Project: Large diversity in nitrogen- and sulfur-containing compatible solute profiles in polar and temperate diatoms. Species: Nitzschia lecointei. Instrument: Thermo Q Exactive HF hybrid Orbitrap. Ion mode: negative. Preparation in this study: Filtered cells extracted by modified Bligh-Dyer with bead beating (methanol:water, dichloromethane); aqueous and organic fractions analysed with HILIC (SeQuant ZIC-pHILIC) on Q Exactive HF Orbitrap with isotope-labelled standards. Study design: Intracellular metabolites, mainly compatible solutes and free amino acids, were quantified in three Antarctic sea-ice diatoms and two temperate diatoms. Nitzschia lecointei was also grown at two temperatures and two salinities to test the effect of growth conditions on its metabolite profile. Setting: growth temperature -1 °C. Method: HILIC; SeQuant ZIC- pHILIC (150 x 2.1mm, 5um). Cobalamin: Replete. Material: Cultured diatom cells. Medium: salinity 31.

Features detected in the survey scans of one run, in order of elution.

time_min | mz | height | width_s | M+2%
4.79 | 118.040 | 6.3e5 | 6 | -
4.79 | 120.056 | 6.3e5 | 8 | -
4.79 | 145.051 | 5.7e5 | 6 | -
4.79 | 105.045 | 5.7e5 | 6 | -
4.79 | 171.067 | 5.5e5 | 9 | -
4.79 | 147.067 | 4.1e5 | 8 | -
4.79 | 157.051 | 4.1e5 | 8 | -
4.79 | 186.078 | 3.3e5 | 7 | -
4.79 | 134.035 | 2.8e5 | 18 | -
4.79 | 159.067 | 2.8e5 | 6 | -
4.79 | 146.071 | 2.0e5 | 8 | -
4.81 | 61.036 | 3.4e5 | 33 | -
4.81 | 87.044 | 1.5e5 | 54 | -
4.83 | 61.004 | 3.2e5 | 30 | -
4.83 | 195.905 | 1.9e5 | 122 | -
4.83 | 87.008 | 1.1e5 | 20 | -
4.84 | 92.024 | 5.5e5 | 7 | -
4.84 | 148.051 | 3.7e5 | 9 | -
4.84 | 136.051 | 3.5e5 | 8 | -
4.84 | 150.066 | 2.9e5 | 10 | -
4.84 | 138.066 | 2.0e5 | 12 | -
4.84 | 135.097 | 1.5e5 | 17 | -
4.84 | 283.637 | 9.8e4 | 13 | -
4.86 | 60.869 | 4.8e5 | 46 | -
4.86 | 60.967 | 2.5e5 | 14 | -
4.87 | 61.998 | 2.1e5 | 20 | -
4.90 | 93.000 | 2.9e5 | 17 | -
4.90 | 91.021 | 1.6e5 | 83 | -
4.90 | 115.003 | 1.2e5 | 27 | -
4.90 | 109.941 | 1.1e5 | 6 | -
4.92 | 154.087 | 1.4e5 | 37 | -
4.92 | 95.983 | 1.1e5 | 6 | -
4.95 | 88.039 | 1.6e5 | 11 | -
4.95 | 64.000 | 1.6e5 | 13 | -
4.96 | 282.029 | 1.7e5 | 21 | -
4.96 | 101.023 | 9.7e4 | 11 | -
4.98 | 82.029 | 2.6e5 | 33 | -
4.98 | 61.005 | 2.3e5 | 31 | -
5.01 | 128.034 | 1.2e5 | 16 | -
5.04 | 60.869 | 5.5e5 | 6 | -
5.04 | 61.027 | 3.1e5 | 21 | -
5.04 | 96.984 | 1.1e5 | 28 | -
5.09 | 92.024 | 5.0e5 | 4 | -
5.09 | 121.051 | 4.0e5 | 6 | -
5.09 | 163.062 | 3.3e5 | 15 | -
5.09 | 81.045 | 2.9e5 | 9 | -
5.09 | 131.035 | 2.7e5 | 6 | -
5.09 | 133.051 | 2.6e5 | 12 | -
5.09 | 147.067 | 2.4e5 | 7 | -
5.09 | 146.072 | 1.3e5 | 11 | -
5.09 | 123.901 | 1.3e5 | 13 | -
5.09 | 129.055 | 1.1e5 | 10 | -
5.09 | 138.066 | 1.1e5 | 8 | -
5.09 | 293.177 | 9.7e4 | 8 | -
5.10 | 123.055 | 2.9e5 | 8 | -
5.10 | 239.140 | 1.3e5 | 11 | -
5.12 | 261.097 | 3.4e5 | 33 | -
5.12 | 65.997 | 1.7e5 | 8 | -
5.13 | 112.998 | 2.0e5 | 6 | -
5.13 | 88.039 | 1.1e5 | 6 | -
5.15 | 164.035 | 2.2e5 | 18 | -
5.17 | 227.497 | 2.2e5 | 48 | -
5.17 | 114.019 | 1.0e5 | 7 | -
5.17 | 117.018 | 8.9e4 | 9 | -
5.18 | 61.027 | 3.0e5 | 18 | -
5.20 | 284.268 | 4.1e5 | 52 | -
5.20 | 61.003 | 3.3e5 | 31 | -
5.20 | 272.884 | 1.4e5 | 11 | -
5.20 | 188.939 | 1.1e5 | 7 | -
5.21 | 213.074 | 2.0e5 | 9 | -
5.21 | 265.148 | 1.5e5 | 9 | -
5.21 | 140.985 | 9.7e4 | 15 | -
5.23 | 117.928 | 3.7e5 | 101 | -
5.23 | 214.080 | 1.8e5 | 4 | -
5.26 | 194.940 | 1.8e5 | 88 | -
5.26 | 87.044 | 1.1e5 | 7 | -
5.27 | 60.967 | 2.8e5 | 23 | -
5.27 | 227.494 | 1.7e5 | 16 | -
5.27 | 99.925 | 1.3e5 | 40 | -
5.27 | 235.954 | 1.1e5 | 19 | -
5.29 | 61.998 | 2.0e5 | 6 | -
5.29 | 163.062 | 1.6e5 | 11 | -
5.32 | 100.985 | 1.6e5 | 43 | -
5.33 | 171.012 | 4.1e5 | 149 | -
5.33 | 297.153 | 1.6e5 | 111 | -
5.35 | 114.019 | 1.3e5 | 8 | -
5.37 | 61.027 | 2.7e5 | 13 | -
5.37 | 118.040 | 1.6e5 | 6 | -
5.38 | 95.979 | 6.4e5 | 165 | -
5.38 | 60.974 | 1.6e5 | 6 | -
5.38 | 65.997 | 1.4e5 | 7 | -
5.38 | 293.177 | 1.2e5 | 37 | -
5.40 | 107.043 | 1.4e5 | 7 | -
5.40 | 138.067 | 9.4e4 | 7 | -
5.43 | 239.140 | 1.2e5 | 13 | -
5.43 | 122.967 | 1.1e5 | 8 | -
5.44 | 61.010 | 1.9e5 | 36 | -
5.49 | 213.074 | 2.4e5 | 11 | -
5.50 | 154.947 | 3.6e5 | 106 | -
5.50 | 148.051 | 1.3e5 | 15 | -
5.50 | 147.067 | 8.8e4 | 7 | -
5.54 | 60.957 | 3.2e5 | 115 | -
5.54 | 150.067 | 1.5e5 | 13 | -
5.54 | 171.067 | 1.4e5 | 13 | -
5.55 | 60.869 | 5.1e5 | 26 | -
5.57 | 84.008 | 1.8e5 | 73 | -
5.57 | 118.926 | 1.4e5 | 25 | -
5.57 | 78.966 | 1.3e5 | 5 | -
5.57 | 95.024 | 1.2e5 | 9 | -
5.58 | 89.023 | 3.0e5 | 52 | -
5.58 | 61.027 | 2.7e5 | 23 | -
5.58 | 214.080 | 2.2e5 | 26 | -
5.58 | 91.039 | 1.2e5 | 18 | -
5.63 | 128.034 | 1.2e5 | 4 | -
5.64 | 80.011 | 1.2e5 | 14 | -
5.64 | 283.637 | 8.5e4 | 22 | -
5.67 | 121.051 | 4.1e5 | 9 | -
5.67 | 227.492 | 2.2e5 | 25 | -
5.67 | 88.039 | 1.3e5 | 11 | -
5.69 | 171.067 | 3.6e5 | 7 | -
5.71 | 61.036 | 2.8e5 | 76 | -
5.71 | 61.017 | 2.3e5 | 25 | -
5.72 | 61.027 | 2.7e5 | 18 | -
5.72 | 184.007 | 1.7e5 | 39 | -
5.74 | 92.024 | 6.7e5 | 4 | -
5.74 | 120.056 | 5.3e5 | 4 | -
5.74 | 68.013 | 4.6e5 | 6 | -
5.74 | 82.029 | 4.5e5 | 7 | -
5.74 | 105.045 | 4.3e5 | 6 | -
5.74 | 136.051 | 4.2e5 | 6 | -
5.74 | 163.062 | 4.1e5 | 4 | -
5.74 | 130.040 | 3.8e5 | 7 | -
5.74 | 186.078 | 3.8e5 | 6 | -
5.74 | 134.035 | 3.7e5 | 8 | -
5.74 | 110.035 | 3.6e5 | 4 | -
5.74 | 133.051 | 3.6e5 | 7 | -
5.74 | 99.019 | 3.5e5 | 9 | -
5.74 | 81.045 | 3.3e5 | 7 | -
5.74 | 111.055 | 3.2e5 | 8 | -
5.74 | 150.066 | 3.1e5 | 8 | -
5.74 | 138.066 | 2.9e5 | 6 | -
5.74 | 95.024 | 2.8e5 | 5 | -
5.74 | 114.019 | 1.5e5 | 25 | -
5.74 | 112.998 | 1.2e5 | 29 | -
5.75 | 78.966 | 1.5e5 | 7 | -
5.77 | 117.018 | 9.6e4 | 9 | -
5.78 | 61.006 | 1.6e5 | 9 | -
5.80 | 100.039 | 1.1e5 | 12 | -
5.80 | 228.932 | 7.8e4 | 8 | -
5.81 | 61.005 | 3.0e5 | 18 | -
5.81 | 272.884 | 1.1e5 | 20 | -
5.83 | 95.979 | 6.3e5 | 159 | -
5.83 | 277.145 | 1.3e5 | 13 | -
5.83 | 239.140 | 1.2e5 | 55 | -
5.83 | 88.039 | 1.0e5 | 6 | -
5.83 | 115.003 | 7.5e4 | 9 | -
5.84 | 171.067 | 1.7e5 | 7 | -
5.87 | 227.202 | 2.2e5 | 29 | -
5.87 | 60.973 | 1.7e5 | 20 | -
5.87 | 235.954 | 1.2e5 | 19 | -
5.89 | 227.494 | 2.2e5 | 40 | -
5.89 | 118.926 | 7.7e4 | 13 | -
5.91 | 109.941 | 1.5e5 | 55 | -
5.95 | 214.080 | 2.2e5 | 40 | -
6.00 | 102.055 | 1.4e5 | 7 | -
6.00 | 123.901 | 1.3e5 | 35 | -
6.01 | 61.010 | 1.7e5 | 18 | -
6.01 | 96.008 | 1.3e5 | 49 | -
6.03 | 99.019 | 1.4e5 | 8 | -
6.04 | 126.997 | 4.6e5 | 7 | -
6.04 | 61.006 | 2.2e5 | 11 | -
6.04 | 88.039 | 1.3e5 | 16 | -
6.06 | 112.998 | 1.5e5 | 6 | -
6.11 | 61.115 | 5.5e5 | 18 | -
6.11 | 61.010 | 1.9e5 | 19 | -
6.11 | 78.966 | 1.0e5 | 7 | -
6.12 | 100.985 | 1.7e5 | 56 | -
6.18 | 132.056 | 6.3e5 | 4 | -
6.18 | 82.040 | 6.2e5 | 4 | -
6.18 | 92.024 | 4.5e5 | 5 | -
6.18 | 65.013 | 4.3e5 | 9 | -
6.18 | 136.051 | 3.9e5 | 14 | -
6.18 | 121.051 | 3.8e5 | 6 | -
6.18 | 68.013 | 3.3e5 | 12 | -
6.18 | 131.035 | 3.3e5 | 9 | -
6.18 | 111.055 | 2.8e5 | 14 | -
6.18 | 133.051 | 2.7e5 | 7 | -
6.18 | 150.066 | 2.4e5 | 33 | -
6.18 | 81.045 | 2.4e5 | 28 | -
6.18 | 163.062 | 2.3e5 | 12 | -
6.18 | 111.019 | 2.2e5 | 19 | -
6.18 | 124.051 | 1.9e5 | 19 | -
6.18 | 114.019 | 1.9e5 | 18 | -
6.18 | 110.035 | 1.7e5 | 8 | -
6.20 | 60.869 | 5.6e5 | 12 | -
6.20 | 125.994 | 1.2e5 | 13 | -
6.21 | 115.039 | 9.9e4 | 11 | -
6.23 | 61.027 | 3.2e5 | 24 | -
6.23 | 79.956 | 1.5e5 | 37 | -
6.25 | 126.986 | 2.2e5 | 15 | -
